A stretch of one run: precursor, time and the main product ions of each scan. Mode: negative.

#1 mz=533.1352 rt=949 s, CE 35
191.0693|9999; 265.3067|949; 343.1340|1697; 429.2731|1582; 489.7365|4204; 515.4169|1161

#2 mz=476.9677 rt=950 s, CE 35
305.0476|9999; 342.9915|4624; 389.1564|524; 457.9611|518; 458.8086|598

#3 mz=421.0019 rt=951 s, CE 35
190.9757|9999; 317.0843|539

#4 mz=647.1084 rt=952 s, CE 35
215.0581|1894; 245.0525|1727; 265.1736|1942; 283.2007|1485; 305.1053|2340; 397.3917|698; 415.2067|2468; 421.9762|1315; 454.7635|1146; 467.2014|541; 513.0243|7646; 529.2792|769; 555.4432|1555; 568.4620|1077; 569.3112|1396; 573.3625|820; 586.5374|3669; 587.3078|8158; 597.1188|2064; 605.3819|9999; 615.3394|7211; 629.2170|519

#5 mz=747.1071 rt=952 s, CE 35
366.1111|3598; 387.4784|1565; 404.8206|8022; 435.9327|1793; 509.7636|1407; 554.9608|5331; 569.1495|1148; 612.9196|9999; 632.9148|830; 710.9858|2456

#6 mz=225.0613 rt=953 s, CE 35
179.0392|9999

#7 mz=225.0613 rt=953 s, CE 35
181.0265|9999

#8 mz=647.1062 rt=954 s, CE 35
245.1288|1126; 265.2005|2795; 305.0562|3247; 377.1013|799; 381.1517|834; 397.2516|2265; 415.2132|2688; 438.9327|542; 454.1216|554; 471.0912|1211; 513.1088|4343; 514.2302|1041; 529.2651|1774; 585.2634|677; 586.0786|1745; 587.2915|9999; 597.1324|1205; 604.1874|675; 605.3138|9276; 615.3830|8114; 629.0566|727; 629.6666|561

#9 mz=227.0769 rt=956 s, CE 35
181.0073|9999

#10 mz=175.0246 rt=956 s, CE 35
84.9343|483; 112.9912|770; 114.9678|9999

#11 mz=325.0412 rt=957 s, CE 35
114.8978|1073; 132.8844|9999; 142.1177|793; 161.0502|1026; 162.9193|1405; 181.0367|8412; 182.9879|1975; 191.0439|455; 224.8670|1157; 247.1156|524; 263.2830|563; 264.9728|3728; 279.2001|3603; 280.9355|601; 296.9193|500; 305.1295|551; 307.1792|1650

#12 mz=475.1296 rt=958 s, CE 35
304.9788|9999; 343.0249|4052

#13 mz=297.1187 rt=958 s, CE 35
181.1327|635; 251.1092|9999

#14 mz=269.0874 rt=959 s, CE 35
133.0335|6479; 149.0392|1009; 183.0421|444; 223.1281|9999; 225.0733|1705

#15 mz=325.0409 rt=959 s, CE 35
99.0398|747; 115.0131|844; 133.0354|9999; 160.9273|472; 163.0530|563; 181.1257|4646; 195.1510|890; 222.8783|565; 250.8130|978; 263.2136|796; 265.0021|6904; 270.1277|545; 279.2851|1332; 281.0910|987; 293.9901|610; 294.7930|957; 304.7776|622; 307.1086|1670

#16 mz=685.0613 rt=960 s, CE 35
303.0436|627; 342.9879|3747; 521.2555|1839; 539.2038|846; 581.2964|1941; 625.2145|2295; 667.2961|9999

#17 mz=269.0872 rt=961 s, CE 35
114.9509|427; 132.9699|7319; 148.9608|677; 150.8932|691; 223.0847|9999; 225.0182|1656

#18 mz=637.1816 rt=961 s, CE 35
295.2526|9999; 298.9210|2766; 359.1266|1180; 461.1156|4143; 501.2463|1659; 503.0234|4731; 538.6819|947; 541.4495|587; 573.0024|1123; 575.2375|2607; 593.5895|1183; 619.2392|3281

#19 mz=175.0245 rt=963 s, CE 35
70.8963|939; 84.9773|427; 112.9335|763; 114.9376|9999

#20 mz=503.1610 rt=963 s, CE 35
249.0370|2717; 274.2807|2722; 304.9031|2612; 321.3289|3051; 328.1623|3366; 331.9772|1239; 340.0452|1627; 343.0871|9999; 359.2123|2391; 369.2814|3061; 432.8560|5473

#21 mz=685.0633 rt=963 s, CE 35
321.0412|511; 343.0436|3879; 345.0508|858; 521.3062|2023; 539.1573|1077; 581.3240|1371; 625.2623|1479; 667.1818|9999

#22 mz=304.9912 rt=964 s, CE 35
116.0000|769; 127.9898|596; 132.9322|9999; 134.0290|9223; 143.0001|408; 159.9505|785; 179.0859|779; 254.1684|5644; 272.2125|5620; 288.1574|3393

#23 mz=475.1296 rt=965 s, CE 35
143.1036|1463; 267.1149|2998; 334.1003|2187; 342.1638|9999; 356.1443|1308; 357.7705|2438; 360.2057|1716; 372.3318|889; 378.1641|1080; 385.2263|3418; 386.1330|3188; 387.9458|2365; 389.2216|2915; 416.1671|5283; 429.4650|2866; 432.0052|2683; 458.1444|9232

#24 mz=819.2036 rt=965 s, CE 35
477.1220|1348; 528.8653|784; 608.5760|503; 642.6849|714; 647.3674|9999; 685.1674|475

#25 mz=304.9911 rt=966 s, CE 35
114.9685|738; 116.0167|478; 128.0647|513; 132.9387|9999; 133.9236|9726; 142.9352|1012; 160.1025|585; 177.0000|826; 254.0922|5673; 272.1733|6576; 288.0919|4301

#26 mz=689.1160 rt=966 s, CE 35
305.0330|513; 345.2587|1043; 347.1658|4004; 407.0672|873; 497.0690|9999; 512.9849|1199; 544.9533|807; 554.7855|9027; 555.5120|2568; 591.4147|415; 646.1280|512; 670.2406|3318; 671.1902|1520

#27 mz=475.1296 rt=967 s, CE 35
134.1140|1570; 175.0387|1000; 191.0255|5649; 276.8662|3340; 294.9562|2207; 328.9790|1838; 329.9097|1130; 341.1215|1819; 341.9755|8710; 359.8952|2023; 385.9073|1510; 389.2760|4646; 390.0368|1193; 396.1362|1188; 411.8153|1577; 429.8811|3720; 432.3111|2551; 457.9768|9999; 459.5638|1528

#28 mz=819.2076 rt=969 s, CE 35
476.8954|1016; 609.0779|1365; 647.3314|9999

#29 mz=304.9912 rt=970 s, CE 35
114.9294|726; 132.9099|9999

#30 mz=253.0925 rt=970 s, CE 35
166.8138|9999; 179.1857|2047; 208.2454|2822; 236.0153|3877

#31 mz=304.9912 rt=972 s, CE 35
115.0282|948; 133.0444|9999

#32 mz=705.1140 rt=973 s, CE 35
360.8330|517; 362.2200|1179; 363.0485|3647; 439.0529|790; 529.0996|897; 568.9396|1036; 570.9605|9999; 573.3030|2910; 607.4073|2715; 686.3615|1273

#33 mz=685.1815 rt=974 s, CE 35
303.1116|691; 320.9879|627; 343.0533|3122; 345.1998|778; 521.2258|2085; 539.0842|1039; 581.2504|1703; 625.2145|1521; 667.1807|9999

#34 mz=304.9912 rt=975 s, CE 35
115.0192|836; 132.9753|9999; 135.0143|1221; 254.1471|1593; 255.2292|475; 272.1793|2051; 288.1226|969; 289.1935|461

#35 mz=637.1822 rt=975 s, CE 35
237.2008|4938; 295.1087|9999; 329.0811|1723; 358.7679|4641; 376.9908|2243; 423.2371|2878; 427.2374|1272; 445.0892|507; 456.8478|972; 489.3438|1145; 502.8609|6537; 507.5621|1920; 517.3546|4150; 539.1655|912; 551.0345|2529; 616.9396|1891; 619.3264|2409; 620.0522|3108

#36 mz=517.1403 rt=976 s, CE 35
175.1737|4753; 191.0555|2270; 216.9773|2401; 233.8905|1608; 325.0100|1872; 337.0334|2654; 344.4042|7426; 345.1544|4621; 369.1948|4211; 383.1907|7538; 401.0748|9999; 475.4358|5927; 499.2524|4982

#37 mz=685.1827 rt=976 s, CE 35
303.0550|436; 343.0759|2934; 521.3025|2309; 539.1661|683; 581.2210|1056; 625.4448|952; 667.1801|9999

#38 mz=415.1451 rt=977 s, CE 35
369.1933|9999

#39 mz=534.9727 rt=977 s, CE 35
191.0753|5429; 192.0715|1212; 237.1200|485; 281.3037|422; 323.1074|1485; 325.2376|488; 327.0577|1468; 359.0102|9135; 363.2631|7011; 401.0667|9999; 407.0529|1204; 418.6764|485; 437.2359|1072; 490.9775|1747; 516.7137|2259; 517.3510|1732

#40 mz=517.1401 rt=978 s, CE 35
163.0413|3161; 287.0385|1936; 345.2253|2016; 383.0759|9999; 400.8141|1894; 406.0225|704; 455.3157|1140; 470.8236|3650; 499.0015|3503

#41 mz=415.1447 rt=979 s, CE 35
369.2412|9999

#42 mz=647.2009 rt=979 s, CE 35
244.8474|572; 265.1968|2419; 283.3301|1123; 305.0987|1001; 349.2957|407; 397.2248|3100; 415.3022|3999; 512.8499|1765; 555.1895|624; 573.0654|1014; 587.2796|9999; 605.2849|7304; 615.3072|5825

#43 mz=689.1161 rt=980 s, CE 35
287.1520|529; 344.9374|580; 347.1428|525; 438.9944|548; 497.0244|1908; 554.9317|9999; 645.2460|1533; 670.0785|655

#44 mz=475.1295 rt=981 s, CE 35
132.9749|9999; 202.9664|930; 246.8004|533; 284.8810|826; 299.0580|953; 341.6987|2178; 384.7966|2937; 429.1259|683; 431.3908|3449; 456.9254|2358

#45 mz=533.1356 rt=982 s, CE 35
191.0002|9999; 307.1407|749; 343.1523|1766; 416.9537|1694; 445.0414|535; 515.4326|807

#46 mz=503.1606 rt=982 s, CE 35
277.0121|1069; 308.2154|2433; 327.0372|1589; 328.0673|1711; 330.1417|1842; 342.1150|1355; 366.8359|456; 369.0225|9999; 369.7635|7201; 406.2520|2348; 459.8779|1553; 469.3921|693; 485.9784|5497

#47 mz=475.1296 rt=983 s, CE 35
132.9722|9999; 204.2101|997; 233.2013|1051; 268.0844|427; 282.9995|755; 303.0684|5488; 341.1744|456; 346.9752|2368; 359.0071|1312; 457.0306|4238

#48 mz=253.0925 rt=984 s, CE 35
166.9843|553; 206.2437|612; 207.0801|9999; 209.1187|634

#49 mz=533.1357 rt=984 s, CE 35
191.1561|9999; 273.1757|1839; 283.2272|1396; 307.0475|453; 314.8496|1498; 318.9904|840; 340.3950|1898; 343.8069|1795; 344.7602|2231; 359.0463|576; 374.1830|1102; 398.1517|1606; 399.2829|1255; 425.0608|776; 444.8141|1306; 461.3947|588

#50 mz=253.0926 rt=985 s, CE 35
206.9775|9999

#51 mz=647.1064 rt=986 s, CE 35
265.1966|1242; 305.0848|1996; 379.3011|504; 397.3020|2313; 415.1412|2688; 439.0345|453; 453.5394|422; 457.5092|601; 511.0688|529; 513.0607|1556; 514.1910|2634; 529.4289|591; 555.3693|1608; 561.4830|478; 573.3483|471; 586.5358|2954; 587.4103|6547; 605.2540|9999; 605.8622|440; 615.3146|4619; 629.3945|1828

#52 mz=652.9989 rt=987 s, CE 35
206.9024|7270; 311.1980|7856; 342.9893|3733; 347.2073|2333; 359.1169|8725; 461.0850|1660; 518.3865|9110; 518.9940|9999; 555.2203|3576; 607.0482|8564; 609.1589|3432; 611.1992|7177

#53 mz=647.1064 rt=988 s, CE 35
215.1258|438; 245.1888|509; 265.0792|1139; 305.0165|1525; 379.2148|784; 397.2233|1170; 415.3148|1373; 511.4080|403; 514.0204|609; 529.0482|685; 555.2862|638; 573.2175|1350; 586.7610|952; 587.4216|5937; 605.3992|9999; 615.3339|3759

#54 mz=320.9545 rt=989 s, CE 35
204.9512|451; 261.0072|9999; 275.9479|842; 302.9985|753

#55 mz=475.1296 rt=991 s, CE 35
305.0446|9999; 343.0064|3803

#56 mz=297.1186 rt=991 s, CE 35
251.1807|9999

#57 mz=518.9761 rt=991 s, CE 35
175.0587|4489; 176.9375|837; 237.0280|1177; 288.9861|1701; 342.9519|9999; 346.1979|1200; 347.1060|6367; 355.1696|2925; 377.2244|718; 385.1739|5117; 403.1095|405; 473.1776|562; 477.2659|1986; 500.1961|502

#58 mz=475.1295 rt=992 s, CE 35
304.9583|9999; 343.0671|3618

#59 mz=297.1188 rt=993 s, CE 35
251.0916|9999

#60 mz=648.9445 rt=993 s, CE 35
265.2188|462; 306.2054|657; 381.1375|846; 383.2076|474; 416.3934|908; 514.8987|9999; 588.3889|1727; 589.2642|1081; 606.2723|3066; 607.2835|506; 616.2759|1123; 617.3564|716

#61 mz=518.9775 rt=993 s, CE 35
177.0272|619; 237.1350|701; 297.3369|467; 298.8488|489; 304.8957|1374; 343.0742|9999; 347.1137|2463; 357.0972|1747; 385.2388|4065; 403.3977|660; 429.2791|992; 473.3273|1151; 474.9936|1234; 500.7681|568

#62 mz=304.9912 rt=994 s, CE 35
114.9916|734; 132.9344|9999; 133.9408|483; 134.9489|958; 254.1466|2274; 272.1362|2158; 273.1293|679; 288.0648|1614; 289.1558|503

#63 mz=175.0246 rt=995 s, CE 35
70.9128|740; 112.9473|822; 114.9790|9999

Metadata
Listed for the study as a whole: Petroselinum crispum, blank sample
MS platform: LTQ-FT (Thermo Fisher Scientific)
Sample: treatment: cultivation shelf grown; organism: Petroselinum crispum; tissue: shoot
Project: LC-MS analysis of parsley
